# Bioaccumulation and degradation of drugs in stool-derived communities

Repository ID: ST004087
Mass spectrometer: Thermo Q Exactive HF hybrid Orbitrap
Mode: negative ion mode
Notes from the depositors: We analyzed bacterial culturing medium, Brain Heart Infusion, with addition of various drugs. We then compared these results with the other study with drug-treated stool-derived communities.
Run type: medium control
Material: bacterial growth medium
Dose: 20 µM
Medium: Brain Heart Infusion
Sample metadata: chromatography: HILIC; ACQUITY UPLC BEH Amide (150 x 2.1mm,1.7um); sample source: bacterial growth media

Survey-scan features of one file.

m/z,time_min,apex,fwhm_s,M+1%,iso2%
704.309,2.61,5.3e5,3,-,-
774.333,2.61,5.2e5,3,38,-
241.081,2.61,3.4e5,2,-,-
335.146,2.61,3.4e5,2,-,-
445.231,2.61,2.7e5,3,-,-
327.118,2.61,2.7e5,2,-,-
371.194,2.61,2.1e5,4,-,-
142.050,2.61,1.8e5,7,-,-
333.973,2.61,1.8e5,2,-,-
188.092,2.62,1.4e6,3,-,-
447.192,2.62,1.1e6,3,27,-
302.172,2.62,8.9e5,5,-,-
576.235,2.62,8.8e5,2,-,-
129.102,2.62,3.3e5,3,-,-
104.034,2.62,3.2e5,3,-,-
159.040,2.62,3.0e5,3,-,-
399.273,2.62,2.9e5,3,-,-
233.078,2.62,2.6e5,3,-,-
60.766,2.62,1.9e5,2,-,-
475.205,2.63,6.8e5,2,-,-
351.105,2.63,5.4e5,1,-,-
329.060,2.63,4.9e5,2,-,-
261.073,2.63,4.8e5,2,-,-
286.104,2.63,3.8e5,2,-,-
407.168,2.63,3.6e5,3,-,-
245.078,2.63,3.1e5,2,-,-
64.782,2.63,2.5e5,3,-,-
64.783,2.63,2.5e5,3,-,-
283.055,2.63,2.3e5,2,-,-
406.183,2.63,2.2e5,3,-,-
385.257,2.63,1.9e5,2,-,-
60.765,2.63,1.7e5,2,-,-
854.428,2.63,5.6e5,2,39,-
433.194,2.63,4.0e5,2,-,-
250.094,2.63,3.2e5,5,-,-
373.123,2.63,3.2e5,2,-,-
310.097,2.63,3.2e5,5,-,-
576.272,2.63,3.0e5,3,-,-
153.066,2.63,2.8e5,2,-,-
372.139,2.63,2.0e5,2,-,-
365.157,2.63,1.7e5,2,-,-
260.127,2.63,1.6e5,3,-,-
359.055,2.63,1.4e5,2,-,-
275.071,2.64,6.5e5,3,31,-
277.123,2.64,2.3e5,2,-,-
395.131,2.65,6.3e5,3,-,-
331.113,2.65,5.0e5,3,-,-
435.246,2.65,5.0e5,2,-,-
439.194,2.65,2.9e5,2,-,-
315.093,2.65,8.1e5,3,-,-
355.199,2.65,7.4e5,3,-,-
242.126,2.65,4.3e5,2,-,-
353.048,2.65,3.5e5,2,-,-
171.040,2.65,3.2e5,2,-,-
235.076,2.66,1.5e6,3,-,-
412.220,2.66,1.4e6,4,16,-
156.066,2.66,1.1e6,2,-,-
438.210,2.66,1.1e6,2,-,-
436.158,2.66,1.0e6,2,-,-
281.114,2.66,1.0e6,3,-,-
332.183,2.66,6.0e5,2,-,-
131.034,2.66,5.0e5,3,-,-
232.931,2.66,4.9e5,3,-,-
443.215,2.66,3.3e5,3,-,-
202.072,2.66,3.1e5,2,-,-
187.072,2.66,2.3e5,3,-,-
219.051,2.66,2.3e5,2,-,-
191.975,2.66,2.1e5,6,-,-
389.131,2.66,1.5e5,3,-,-
227.104,2.67,1.5e6,3,-,-
360.178,2.67,1.3e6,6,18,-
278.981,2.67,1.3e6,3,-,-
316.115,2.67,1.3e6,2,-,-
348.124,2.67,1.2e6,2,-,-
626.298,2.67,1.1e6,2,25,-
229.046,2.67,1.1e6,2,-,-
191.006,2.67,9.9e5,3,-,-
387.061,2.67,9.4e5,2,-,-
330.077,2.67,8.8e5,3,-,-
85.028,2.67,8.4e5,4,-,-
410.131,2.67,8.2e5,2,-,-
262.087,2.67,8.1e5,2,-,-
354.141,2.67,7.9e5,2,-,-
329.183,2.67,7.6e5,3,-,-
130.061,2.67,6.6e5,2,-,-
175.024,2.67,6.0e5,2,-,-
284.045,2.67,5.5e5,3,-,-
458.188,2.67,5.4e5,2,-,-
190.279,2.67,5.1e5,5,-,-
178.384,2.67,5.0e5,2,-,-
179.731,2.67,4.9e5,2,-,-
347.165,2.67,4.8e5,6,-,-
424.031,2.67,4.5e5,2,-,-
89.779,2.67,4.3e5,2,-,-
314.100,2.67,4.3e5,2,-,-
431.215,2.67,3.9e5,3,-,-
454.204,2.67,3.6e5,3,-,-
245.042,2.67,3.3e5,3,-,-
367.105,2.67,2.9e5,2,-,-
71.013,2.67,2.9e5,4,-,-
218.103,2.67,2.8e5,2,-,-
89.781,2.67,2.8e5,2,-,-
272.089,2.67,2.5e5,3,-,-
202.035,2.67,2.1e5,4,-,-
473.225,2.67,2.0e5,6,-,-
333.016,2.67,2.0e5,4,-,-
230.067,2.68,1.5e6,2,-,-
424.194,2.68,1.1e6,3,19,-
278.125,2.68,1.1e6,4,-,-
279.099,2.68,1.0e6,3,-,-
196.072,2.68,9.2e5,2,-,-
209.066,2.68,7.9e5,4,-,-
265.094,2.68,7.1e5,2,-,-
130.050,2.68,6.9e5,4,-,-
284.136,2.68,6.5e5,2,-,-
446.142,2.68,6.3e5,2,-,-
522.230,2.68,5.7e5,2,-,-
399.189,2.68,4.7e5,3,-,-
375.189,2.68,4.3e5,5,-,-
283.153,2.68,4.2e5,2,-,-
131.045,2.68,4.2e5,2,-,-
357.251,2.68,4.1e5,3,-,-
338.136,2.68,3.2e5,3,-,-
472.241,2.68,2.9e5,3,-,-
498.231,2.68,2.8e5,3,-,-
272.078,2.68,2.6e5,3,-,-
247.043,2.68,2.3e5,2,-,-
246.111,2.68,2.3e5,4,-,-
456.247,2.68,2.0e5,7,-,-
343.125,2.68,2.0e5,3,-,-
234.062,2.68,2.0e5,3,-,-
225.007,2.68,1.9e5,3,-,-
525.232,2.68,1.2e6,2,-,-
504.148,2.68,1.2e6,2,-,-
155.046,2.68,1.0e6,2,-,-
191.035,2.68,8.5e5,8,-,-
470.152,2.68,7.5e5,3,-,-
187.941,2.68,6.7e5,8,-,-
205.035,2.68,6.0e5,7,-,-
560.240,2.68,5.8e5,2,-,-
422.142,2.68,5.2e5,2,-,-
191.001,2.68,4.8e5,6,-,-
371.266,2.68,4.4e5,4,-,-
573.268,2.68,3.9e5,2,-,-
417.199,2.68,3.8e5,8,-,-
298.070,2.68,3.4e5,2,-,-
351.087,2.68,3.4e5,3,-,-
243.018,2.68,3.0e5,3,-,-
313.116,2.68,2.8e5,2,-,-
486.257,2.68,2.8e5,3,-,-
185.006,2.68,1.9e5,8,-,-
92.006,2.68,1.5e5,7,-,-
435.189,2.69,1.2e6,3,28,-
263.071,2.69,1.0e6,2,-,-
544.263,2.69,8.0e5,2,39,-
358.124,2.69,5.9e5,4,-,-
191.055,2.69,5.9e5,4,-,-
289.141,2.69,4.0e5,4,-,-
269.137,2.69,3.2e5,2,-,-
357.142,2.69,2.4e5,2,-,-
317.045,2.69,2.0e5,2,-,-
468.220,2.69,1.9e5,4,-,-
61.032,2.69,1.6e5,3,-,-
421.183,2.70,1.3e6,3,23,-
495.258,2.70,3.4e5,2,-,-
574.273,2.70,3.0e5,3,-,-
563.248,2.70,1.8e5,3,-,-
226.039,2.70,1.2e6,4,-,-
526.216,2.70,1.1e6,3,31,-
186.038,2.70,6.7e5,2,-,-
202.997,2.70,3.6e5,4,-,-
292.140,2.70,3.5e5,3,-,-
210.991,2.70,2.7e5,4,-,-
206.066,2.70,2.4e5,2,-,-
276.102,2.70,1.9e5,2,-,-
190.967,2.71,1.4e6,2,-,-
315.168,2.71,1.3e6,5,16,-
72.008,2.71,1.1e6,2,-,-
171.077,2.71,1.0e6,2,-,-
753.380,2.71,9.9e5,3,39,-
68.995,2.71,9.5e5,11,-,-
628.311,2.71,9.3e5,3,33,-
267.099,2.71,9.3e5,4,-,-
298.114,2.71,8.2e5,3,-,-
476.152,2.71,6.6e5,4,-,-
259.091,2.71,6.4e5,2,-,-
119.047,2.71,4.7e5,2,-,-
317.136,2.71,4.6e5,2,-,-
313.152,2.71,3.5e5,2,-,-
61.279,2.71,3.3e5,2,-,-
61.278,2.71,3.2e5,3,-,-
201.099,2.71,3.1e5,2,-,-
116.920,2.71,3.0e5,3,-,-
458.226,2.71,3.0e5,3,-,-
217.976,2.71,2.6e5,2,-,-
204.051,2.71,2.5e5,4,-,-
402.200,2.71,2.0e5,6,-,-
300.084,2.71,1.9e5,3,-,-
389.204,2.71,1.8e5,2,-,-
173.056,2.71,1.7e5,3,-,-
260.114,2.71,1.6e5,3,-,-
206.049,2.71,1.5e5,3,-,-
170.990,2.72,1.5e6,2,-,-
309.109,2.72,1.4e6,2,-,-
256.130,2.72,1.3e6,2,11,-
182.057,2.72,8.7e5,2,-,-
379.173,2.72,6.5e5,4,-,-
331.162,2.72,5.7e5,6,20,-
266.078,2.72,3.9e5,2,-,-
349.162,2.72,3.3e5,12,-,-
663.301,2.72,3.2e5,2,-,-
459.210,2.72,3.2e5,5,-,-
229.156,2.72,3.0e5,3,-,-
294.110,2.72,2.7e5,2,-,-
372.105,2.72,2.4e5,2,-,-
380.147,2.72,2.2e5,3,-,-
200.056,2.72,2.2e5,9,-,-
258.979,2.72,1.7e5,2,-,-
334.108,2.72,1.3e5,3,-,-
613.267,2.72,1.5e6,2,25,-
369.043,2.72,1.2e6,2,14,-
295.094,2.72,1.2e6,2,-,-
366.131,2.72,3.8e5,3,-,-
131.090,2.72,2.7e5,19,-,-
115.087,2.72,2.3e5,3,-,-
341.183,2.72,1.4e5,3,-,-
489.203,2.73,1.0e6,2,20,-
811.422,2.73,1.0e6,2,38,-
288.120,2.73,8.1e5,2,-,-
385.137,2.73,6.5e5,3,-,-
569.294,2.73,5.4e5,2,-,-
607.214,2.73,4.8e5,3,-,-
263.107,2.73,3.7e5,2,-,-
428.215,2.73,3.5e5,3,-,-
470.190,2.73,2.5e5,3,-,-
357.178,2.73,2.4e5,3,-,-
383.167,2.73,2.4e5,2,-,-
557.222,2.73,2.1e5,2,-,-
132.066,2.73,1.8e5,2,-,-
494.200,2.73,1.6e5,2,-,-
513.268,2.73,1.4e5,5,-,-
163.024,2.74,6.7e5,3,-,-
422.178,2.74,5.3e5,2,-,-
866.391,2.74,4.7e5,2,-,-
456.211,2.74,4.2e5,3,-,-
336.121,2.74,3.0e5,5,-,-
660.312,2.74,2.7e5,3,-,-
330.095,2.74,2.4e5,2,-,-
526.252,2.74,2.1e5,2,-,-
303.029,2.74,2.0e5,2,-,-
321.049,2.74,1.9e5,3,-,-
420.199,2.74,1.8e5,3,-,-
460.169,2.74,1.6e5,3,-,-
543.279,2.75,1.4e6,2,25,-
371.121,2.75,5.3e5,2,-,-
241.131,2.75,5.0e5,2,-,-
357.251,2.75,4.3e5,3,-,-
188.056,2.75,3.7e5,2,-,-
478.191,2.75,3.7e5,2,-,-
514.252,2.75,3.0e5,3,-,-
352.064,2.75,2.6e5,2,-,-
476.215,2.75,2.3e5,2,-,-
470.226,2.75,2.0e5,4,-,-
295.006,2.75,1.8e5,2,-,-
410.106,2.75,1.6e5,2,-,-
264.073,2.75,1.6e5,6,-,-
360.050,2.75,1.5e5,2,-,-
323.121,2.75,1.5e5,2,-,-
261.073,2.75,1.5e5,2,-,-
91.049,2.75,1.4e5,2,-,-
386.059,2.75,1.3e5,2,-,-
413.070,2.75,9.7e5,3,16,-
308.125,2.75,7.8e5,3,-,-
317.098,2.75,6.5e5,3,-,-
374.119,2.75,4.2e5,3,-,-
521.258,2.75,2.4e5,2,-,-
296.102,2.75,2.4e5,2,-,-
541.263,2.75,2.0e5,3,-,-
213.088,2.75,2.0e5,4,-,-
314.136,2.75,1.8e5,2,-,-
355.163,2.75,1.7e5,2,-,-
488.237,2.75,1.6e5,5,-,-
209.066,2.76,1.1e6,3,-,-
210.088,2.76,1.1e6,3,9,-
560.258,2.76,5.1e5,3,30,-
657.322,2.76,3.1e5,2,-,-
216.099,2.76,2.5e5,4,-,-
359.194,2.76,2.4e5,8,-,-
361.173,2.76,2.3e5,5,-,-
355.235,2.76,2.3e5,2,-,-
351.141,2.76,2.1e5,3,-,-
566.751,2.76,2.1e5,2,-,-
507.158,2.76,2.0e5,2,-,-
261.099,2.76,1.9e5,2,-,-
343.126,2.76,1.8e5,3,-,-
305.018,2.76,1.5e5,2,-,-
197.012,2.76,1.4e5,3,-,-
632.205,2.76,1.4e5,2,-,-
685.319,2.77,8.6e5,2,79,-
341.109,2.77,4.6e5,2,-,-
506.274,2.77,2.8e5,2,-,-
275.125,2.77,2.4e5,7,-,-
420.235,2.77,2.3e5,3,-,-
455.102,2.77,1.9e5,2,-,-
343.235,2.77,1.8e5,2,-,-
555.351,2.77,1.6e5,3,-,-
284.137,2.77,1.1e6,2,14,-
746.356,2.77,7.0e5,3,33,-
270.121,2.77,6.2e5,2,-,-
251.079,2.77,4.6e5,2,-,-
444.210,2.77,4.6e5,3,-,-
430.194,2.77,4.4e5,3,24,-
716.348,2.77,3.0e5,2,-,-
224.077,2.77,2.9e5,2,-,-
307.115,2.77,2.3e5,2,-,-
366.216,2.77,2.2e5,2,-,-
583.201,2.77,2.2e5,2,-,-
473.153,2.77,2.0e5,2,-,-
645.311,2.77,2.0e5,3,-,-
325.017,2.77,1.8e5,2,-,-
459.172,2.77,1.3e5,2,-,-
224.023,2.78,6.6e5,2,-,-
166.034,2.78,4.7e5,2,-,-
500.237,2.78,3.4e5,3,-,-
452.179,2.78,2.0e5,3,-,-
173.104,2.78,1.5e5,2,-,-
229.083,2.79,1.1e6,2,-,-
428.215,2.79,5.4e5,2,-,-
338.184,2.79,5.2e5,2,-,-
320.173,2.79,4.8e5,2,-,-
263.071,2.79,4.3e5,3,-,-
691.236,2.79,4.0e5,2,-,-
572.115,2.79,3.7e5,2,-,-
385.257,2.79,2.5e5,2,-,-
343.162,2.79,2.3e5,2,-,-
216.110,2.79,2.1e5,2,-,-
264.109,2.79,2.0e5,6,-,-
421.247,2.79,1.9e5,2,-,-
168.981,2.79,1.7e5,2,-,-
444.174,2.79,1.6e5,2,-,-
278.088,2.79,1.5e5,3,-,-
517.214,2.80,1.4e6,3,24,-
504.148,2.80,1.2e6,4,24,-
387.189,2.80,9.9e5,3,-,-
318.131,2.80,8.0e5,3,-,-
431.179,2.80,5.8e5,4,27,-
407.168,2.80,4.6e5,3,-,-
513.232,2.80,3.9e5,2,-,-
287.192,2.80,3.7e5,5,-,-
353.183,2.80,3.1e5,2,-,-
294.110,2.80,1.4e5,2,-,-
104.015,2.80,1.3e6,2,-,-
499.253,2.80,1.2e6,2,17,-
253.131,2.80,1.2e6,2,-,-
290.136,2.80,7.8e5,3,-,-
188.104,2.80,5.6e5,2,-,-
106.039,2.80,5.3e5,2,-,-
447.210,2.80,4.6e5,2,-,-
287.136,2.80,4.0e5,4,-,-
180.077,2.80,3.1e5,2,-,-
406.183,2.80,2.9e5,3,-,-
315.168,2.80,2.9e5,2,-,-
303.083,2.80,2.4e5,2,-,-
446.191,2.80,2.3e5,1,-,-
278.125,2.80,2.1e5,5,-,-
327.168,2.80,2.0e5,2,-,-
571.274,2.80,1.8e5,4,-,-
529.264,2.80,1.8e5,2,-,-
381.153,2.80,1.7e5,2,-,-
379.136,2.80,1.4e5,3,-,-
74.024,2.81,1.5e6,2,-,-
292.167,2.81,1.3e6,2,-,-
373.173,2.81,1.3e6,5,13,-
392.114,2.81,1.2e6,2,-,-
72.008,2.81,6.8e5,2,-,-
429.199,2.81,5.9e5,2,-,-
238.987,2.81,5.3e5,3,-,-
549.088,2.81,3.6e5,2,-,-
369.043,2.81,2.8e5,2,-,-
210.008,2.81,1.9e5,2,-,-
404.167,2.81,1.4e5,2,-,-
403.149,2.82,1.2e6,2,-,-
246.109,2.82,7.0e5,3,-,-
546.735,2.82,6.3e5,2,-,-
586.285,2.82,6.1e5,3,-,-
180.981,2.82,5.1e5,2,-,-
604.248,2.82,5.0e5,4,-,-
88.987,2.82,4.5e5,4,-,-
95.024,2.82,4.5e5,3,-,-
191.036,2.82,4.5e5,6,-,-
182.996,2.82,4.4e5,3,-,-
111.019,2.82,4.3e5,3,-,-
132.042,2.82,3.3e5,2,-,-
335.146,2.82,2.8e5,2,-,-
268.050,2.82,2.3e5,2,-,-
148.061,2.82,2.0e5,2,-,-
486.293,2.82,1.9e5,3,-,-
403.184,2.82,1.4e6,6,21,-
191.009,2.82,1.3e6,5,-,-
280.104,2.82,1.3e6,3,14,-
